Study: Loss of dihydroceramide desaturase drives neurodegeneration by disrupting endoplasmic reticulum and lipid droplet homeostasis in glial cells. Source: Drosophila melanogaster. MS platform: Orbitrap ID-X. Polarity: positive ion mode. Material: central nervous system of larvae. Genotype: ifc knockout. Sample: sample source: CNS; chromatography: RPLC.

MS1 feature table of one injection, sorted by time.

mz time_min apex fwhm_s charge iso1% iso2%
827.495 15.73 9.3e4 8 - - -
1490.035 15.73 8.0e4 5 - - -
794.590 15.73 7.7e4 5 1 62 -
749.533 15.73 6.7e4 5 - - -
841.659 15.73 6.6e4 4 - - -
1429.526 15.73 5.9e4 5 2 89 -
197.135 15.73 5.8e4 7 - - -
656.401 15.73 5.2e4 5 - - -
197.138 15.73 4.9e4 7 - - -
729.465 15.73 4.8e4 8 - - -
1163.759 15.73 4.7e4 4 - - -
1114.740 15.73 4.0e4 4 - - -
1402.990 15.73 2.1e5 5 1 47 15
691.474 15.73 8.6e4 4 - - -
734.544 15.73 7.9e4 4 - - -
763.596 15.73 7.3e4 7 1 61 -
691.542 15.73 5.8e4 5 - - -
575.445 15.73 5.7e4 3 - - -
1422.052 15.73 5.3e4 3 1 113 61
1440.019 15.73 4.4e4 4 2 163 -
756.554 15.74 1.4e5 6 - - -
774.459 15.74 1.3e5 7 - - -
577.519 15.74 1.3e5 6 1 45 -
1216.771 15.74 1.1e5 6 1 54 -
731.541 15.74 1.0e5 7 - - -
1103.749 15.74 9.7e4 3 - - -
1423.969 15.74 6.8e4 6 - - -
709.479 15.74 5.6e4 2 - - -
1296.912 15.74 5.4e4 4 - - -
861.632 15.74 4.9e4 8 - - -
736.477 15.74 4.4e4 6 - - -
637.523 15.74 2.1e5 5 1 31 -
789.590 15.74 4.8e4 4 - - -
1103.247 15.74 4.2e4 4 - - -
778.615 15.75 2.4e5 7 - - -
748.576 15.75 7.7e4 7 - - -
1451.506 15.75 5.2e4 5 2 179 -
771.514 15.75 4.6e4 5 - - -
1462.499 15.75 4.0e4 4 1 79 -
774.592 15.75 3.9e4 7 - - -
